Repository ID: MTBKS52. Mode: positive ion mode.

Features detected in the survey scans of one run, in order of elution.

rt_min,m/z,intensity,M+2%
15.53,301.132,1.9e1,-
15.53,156.991,1.1e1,-
15.53,165.990,3.5e1,-
15.53,522.473,3.4e1,-
15.53,616.539,3.4e1,-
15.53,541.156,1.9e1,-
15.53,229.141,1.7e1,-
15.54,496.451,3.6e1,-
15.55,494.429,3.3e1,-
15.55,656.576,2.4e1,-
15.55,705.649,1.6e1,-
15.55,478.408,1.3e1,-
15.56,510.460,4.4e1,-
15.56,582.558,4.2e1,-
15.56,600.491,2.7e1,-
15.56,413.240,2.6e1,-
15.56,498.470,2.6e1,-
15.56,572.480,2.5e1,-
15.56,672.592,2.3e1,-
15.57,526.492,3.5e1,-
15.57,674.597,3.4e1,-
15.57,586.490,2.9e1,-
15.57,508.239,2.8e1,-
15.57,577.508,2.7e1,-
15.57,533.447,1.8e1,-
15.57,105.963,1.3e1,-
15.58,551.491,3.2e1,-
15.58,605.545,3.0e1,-
15.58,101.511,2.9e1,-
15.58,112.088,1.5e1,-
15.59,182.962,5.0e1,-
15.59,604.540,4.7e1,-
15.59,662.605,4.1e1,-
15.59,678.635,2.9e1,-
15.59,688.617,2.7e1,-
15.59,656.587,2.0e1,-
15.59,117.963,2.0e1,-
15.60,512.482,3.5e1,-
15.60,621.567,3.2e1,-
15.60,684.586,2.1e1,-
15.60,587.509,1.7e1,-
15.60,639.613,1.4e1,-
15.60,124.969,9.3e0,-
15.60,185.978,8.7e0,-
15.61,273.156,1.9e1,-
15.61,229.135,1.8e1,-
15.61,103.959,1.6e1,-
15.62,614.510,3.9e1,-
15.62,658.576,3.8e1,-
15.62,145.961,3.4e1,-
15.62,672.597,3.1e1,-
15.62,617.525,2.8e1,-
15.62,600.525,2.8e1,-
15.62,527.502,2.1e1,-
15.62,647.553,1.9e1,-
15.62,339.240,1.3e1,-
15.63,528.504,2.2e1,-
15.63,103.964,1.8e1,-
15.63,669.567,1.4e1,-
15.64,676.613,4.9e1,-
15.64,508.456,3.6e1,-
15.64,630.546,3.4e1,-
15.64,617.381,3.1e1,-
15.64,508.233,2.9e1,-
15.64,520.454,2.9e1,-
15.64,649.590,2.6e1,-
15.64,383.253,2.5e1,-
15.64,677.594,1.5e1,-
15.64,136.026,1.1e1,-
15.64,536.478,5.0e1,-
15.64,638.610,4.5e1,-
15.64,678.636,4.2e1,-
15.64,651.608,3.1e1,-
15.64,541.522,1.9e1,-
15.64,470.437,1.7e1,-
15.64,407.314,1.6e1,-
15.64,100.961,1.4e1,-
15.65,588.502,4.8e1,-
15.65,628.526,2.8e1,-
15.65,102.135,2.0e1,-
15.65,706.645,1.9e1,-
15.65,661.413,1.5e1,-
15.66,582.546,4.8e1,-
15.66,182.966,3.4e1,-
15.66,799.472,3.4e1,-
15.66,182.191,1.4e1,-
15.66,112.086,1.3e1,-
15.66,708.695,1.2e1,-
15.67,565.506,3.3e1,-
15.67,607.546,3.0e1,-
15.67,142.995,3.0e1,-
15.67,185.986,1.0e1,-
15.68,524.479,5.1e1,-
15.68,614.523,4.1e1,-
15.68,494.786,1.5e1,-
15.68,883.382,1.3e1,-
15.68,157.083,1.2e1,-
15.69,588.513,4.2e1,-
15.69,560.484,3.5e1,-
15.69,115.969,2.9e1,-
15.69,589.505,2.2e1,-
15.69,533.442,1.6e1,-
15.69,522.460,5.0e1,-
15.69,618.546,4.5e1,-
15.69,453.757,2.2e1,-
15.70,554.528,5.2e1,-
15.70,145.957,3.2e1,-
15.70,529.212,2.6e1,-
15.70,583.543,2.5e1,-
15.70,639.591,2.3e1,-
15.71,602.529,4.5e1,-
15.71,676.624,3.8e1,-
15.71,600.503,3.3e1,-
15.71,609.560,3.2e1,-
15.71,528.509,2.8e1,-
15.72,338.325,4.6e1,-
15.72,574.493,4.4e1,-
15.72,635.581,3.0e1,-
15.72,686.600,2.8e1,-
15.72,129.991,1.7e1,-
15.72,715.630,1.6e1,-
15.73,536.486,5.2e1,-
15.73,526.500,4.2e1,-
15.73,510.477,3.9e1,-
15.73,607.557,3.4e1,-
15.73,413.256,3.1e1,-
15.73,223.981,2.7e1,-
15.74,113.021,5.0e1,-
15.74,526.493,4.4e1,-
15.74,630.540,3.8e1,-
15.74,551.495,2.8e1,-
15.74,671.556,1.8e1,-
15.75,591.522,3.7e1,-
15.75,529.337,3.1e1,-
15.75,567.541,2.9e1,-
15.75,657.551,2.4e1,-
15.75,158.964,2.0e1,-
15.75,114.018,2.0e1,-
15.75,653.644,1.9e1,-
15.75,927.163,1.8e1,-
15.75,722.640,1.5e1,-
15.75,588.502,4.3e1,-
15.75,471.303,2.1e1,-
15.75,715.135,1.7e1,-
15.75,470.447,1.5e1,-
15.76,680.654,3.3e1,-
15.76,182.966,3.3e1,-
15.76,692.631,3.3e1,-
15.76,661.594,3.1e1,-
15.76,645.554,2.5e1,-
15.76,569.534,2.4e1,-
15.76,226.949,1.7e1,-
15.77,548.476,4.4e1,-
15.77,644.563,4.1e1,-
15.77,553.515,3.2e1,-
15.77,598.482,2.9e1,-
15.77,101.016,2.1e1,-
15.77,643.538,2.1e1,-
15.77,740.643,1.3e1,-
15.77,748.683,1.2e1,-
15.77,501.324,1.2e1,-
15.77,611.633,1.2e1,-
15.78,498.472,2.8e1,-
15.78,702.632,2.7e1,-
15.78,612.595,2.4e1,-
15.78,568.399,2.4e1,-
15.78,480.407,1.5e1,-
15.78,124.093,1.0e1,-
15.79,596.555,5.2e1,-
15.79,522.471,4.8e1,-
15.79,614.525,3.4e1,-
15.79,688.626,3.1e1,-
15.79,619.545,2.6e1,-
15.79,441.266,2.0e1,-
15.79,265.949,1.7e1,-
15.80,605.530,3.3e1,-
15.80,631.534,2.4e1,-
15.80,691.608,2.0e1,-
15.80,668.548,1.2e1,-
15.80,658.567,4.3e1,-
15.80,546.458,2.7e1,-
15.80,665.627,2.5e1,-
15.80,511.470,1.9e1,-
15.80,693.660,1.8e1,-
15.81,672.582,3.5e1,-
15.81,496.446,3.4e1,-
15.81,563.491,2.6e1,-
15.81,597.578,2.5e1,-
15.81,223.985,2.5e1,-
15.81,542.515,2.3e1,-
15.81,514.493,1.6e1,-
15.81,758.692,1.4e1,-
15.81,521.450,1.3e1,-
15.82,534.468,4.0e1,-
15.82,113.019,3.8e1,-
15.82,644.543,3.7e1,-
15.82,700.607,3.4e1,-
15.82,595.552,3.3e1,-
15.82,686.588,3.1e1,-
15.82,615.511,2.8e1,-
15.82,512.488,2.7e1,-
15.82,101.012,1.4e1,-
15.82,173.078,6.1e0,-
15.83,534.457,3.6e1,-
15.83,635.580,3.3e1,-
15.83,413.258,3.2e1,-
15.83,589.510,2.8e1,-
15.83,861.391,1.5e1,-
15.84,630.550,4.5e1,-
15.84,551.499,3.9e1,-
15.84,591.518,3.9e1,-
15.84,146.984,3.1e1,-
15.84,397.198,2.6e1,-
15.84,569.548,2.3e1,-
15.84,554.381,1.1e1,-
15.85,602.519,4.9e1,-
15.85,660.581,4.1e1,-
15.85,577.506,3.1e1,-
15.85,541.519,2.6e1,-
15.85,182.188,2.1e1,-
15.85,226.945,1.8e1,-
15.85,301.135,1.4e1,-
15.86,526.487,4.9e1,-
15.86,678.632,4.3e1,-
15.86,529.340,4.3e1,-
15.86,579.516,4.0e1,-
15.86,112.522,3.4e1,-
15.86,603.513,3.1e1,-
15.86,520.450,2.8e1,-
15.86,570.552,2.6e1,-
15.86,657.558,2.1e1,-
15.86,215.124,1.8e1,-
15.86,596.566,5.3e1,-
15.86,692.636,3.6e1,-
15.86,338.326,3.3e1,-
15.86,661.583,2.9e1,-
15.86,523.472,2.3e1,-
15.86,625.485,1.6e1,-
15.86,530.329,1.3e1,-
15.86,500.478,1.3e1,-
15.86,711.564,1.1e1,-
15.86,136.019,7.1e0,-
15.87,647.574,3.7e1,-
15.87,496.454,3.2e1,-
15.87,555.534,2.9e1,-
15.87,273.152,2.7e1,-
15.87,112.090,1.5e1,-
15.88,660.598,5.0e1,-
15.88,616.532,4.8e1,-
15.88,676.612,4.2e1,-
15.88,602.507,4.0e1,-
15.88,413.247,3.2e1,-
15.88,714.625,2.0e1,-
15.88,697.598,1.6e1,-
15.89,593.543,4.4e1,-
15.89,588.512,4.2e1,-
15.89,565.508,3.9e1,-
15.89,510.454,3.6e1,-
15.89,628.535,3.0e1,-
15.89,186.978,3.0e1,-
15.89,684.582,2.4e1,-
15.89,165.986,1.9e1,-
15.89,457.295,1.6e1,-
15.90,100.016,2.8e1,-
15.90,611.600,2.5e1,-
15.90,103.959,1.7e1,-
15.90,101.017,1.2e1,-
15.91,145.958,2.5e1,-
15.91,571.450,2.4e1,-
15.91,675.595,2.3e1,-
15.91,730.670,2.1e1,-
15.91,573.478,1.9e1,-
15.91,631.555,2.5e1,-
15.91,427.282,2.2e1,-
15.91,689.633,1.8e1,-
15.92,560.472,4.0e1,-
15.92,498.469,3.1e1,-
15.92,716.657,2.2e1,-
15.92,573.351,1.9e1,-
15.92,617.390,1.9e1,-
15.92,683.599,1.3e1,-
15.93,522.463,4.1e1,-
15.93,644.570,4.0e1,-
15.93,637.592,4.0e1,-
15.93,577.496,3.8e1,-
15.93,591.524,3.4e1,-
15.94,644.555,4.3e1,-
15.94,623.581,3.3e1,-
15.94,146.981,3.2e1,-
15.94,708.658,2.6e1,-
15.94,669.552,1.9e1,-
15.94,339.328,8.1e0,-
15.95,397.271,5.2e1,-
15.95,540.516,4.4e1,-
15.95,600.508,3.1e1,-
15.95,672.588,3.0e1,-
15.95,537.476,2.9e1,-
15.96,144.983,5.2e1,-
15.96,666.624,4.6e1,-
15.96,508.443,3.0e1,-
15.96,558.466,2.3e1,-
15.96,471.295,2.1e1,-
15.96,215.126,2.0e1,-
15.96,689.596,1.8e1,-
15.96,715.145,1.7e1,-
15.96,567.318,1.5e1,-
15.96,932.573,1.4e1,-
15.96,245.878,1.4e1,-
15.97,579.520,4.2e1,-
15.97,664.633,3.8e1,-
15.97,694.642,2.7e1,-
15.97,546.462,2.5e1,-
15.97,927.168,1.9e1,-
15.97,754.658,1.2e1,-
15.97,607.552,4.8e1,-
15.97,593.532,4.4e1,-
15.97,588.511,3.7e1,-
15.97,675.609,2.7e1,-
15.97,443.296,2.1e1,-
15.97,521.450,1.9e1,-
15.97,138.980,1.0e1,-
15.98,588.501,4.6e1,-
15.98,591.510,4.3e1,-
15.98,676.609,3.7e1,-
15.98,718.643,3.0e1,-
15.98,706.630,2.8e1,-
15.99,704.637,3.6e1,-
15.99,499.468,1.2e1,-
16.00,670.577,3.0e1,-
16.00,625.586,2.8e1,-
16.00,273.155,2.3e1,-
16.00,752.641,1.3e1,-
16.01,548.484,3.7e1,-
16.01,611.585,3.2e1,-
16.01,702.617,2.8e1,-
16.01,698.599,2.5e1,-
16.01,482.437,1.9e1,-
16.02,638.595,5.0e1,-
16.02,579.530,4.2e1,-
16.02,593.539,3.6e1,-
16.02,141.001,2.4e1,-
16.02,684.591,2.0e1,-
16.02,705.646,1.9e1,-
16.02,617.540,3.3e1,-
16.02,103.962,2.1e1,-
16.02,506.432,2.0e1,-
16.02,170.099,1.3e1,-
16.03,656.569,4.1e1,-
16.03,583.566,2.7e1,-
16.03,100.019,2.4e1,-
16.03,215.119,2.2e1,-
16.03,621.414,1.9e1,-
16.03,511.462,1.7e1,-
16.03,559.467,1.6e1,-
16.03,136.028,1.3e1,-
16.04,524.477,5.0e1,-
16.04,581.547,4.1e1,-
16.04,614.512,3.6e1,-
16.04,675.593,2.6e1,-
16.04,470.447,1.7e1,-
16.04,519.434,1.2e1,-
16.05,512.490,3.5e1,-
16.05,688.623,3.5e1,-
16.05,539.496,3.4e1,-
16.05,661.577,2.7e1,-
16.05,654.531,1.5e1,-
16.05,733.663,1.2e1,-
16.06,603.506,3.8e1,-
16.06,534.458,3.6e1,-
16.06,512.479,3.5e1,-
16.06,510.472,3.4e1,-
16.06,158.968,3.2e1,-
16.06,537.484,3.1e1,-
16.06,520.450,2.9e1,-
16.06,653.622,2.6e1,-
16.06,102.133,2.5e1,-
16.06,496.447,2.2e1,-
16.06,383.251,2.1e1,-
16.06,453.748,1.9e1,-
16.06,627.514,1.7e1,-
16.06,398.270,1.6e1,-
16.06,617.373,1.1e1,-
16.07,522.460,4.2e1,-
16.07,673.591,2.6e1,-
16.07,629.526,2.4e1,-
16.08,565.513,3.7e1,-
16.08,589.507,2.8e1,-
16.08,112.090,1.5e1,-
16.08,658.574,3.9e1,-
16.08,600.497,3.4e1,-
16.08,597.560,2.8e1,-
16.08,243.880,2.5e1,-
16.09,576.515,5.3e1,-
16.09,610.565,5.3e1,-
16.09,664.603,5.0e1,-
16.09,413.247,4.2e1,-
16.09,526.497,4.0e1,-
16.09,642.541,3.8e1,-
16.09,678.642,3.6e1,-
16.09,498.462,2.1e1,-
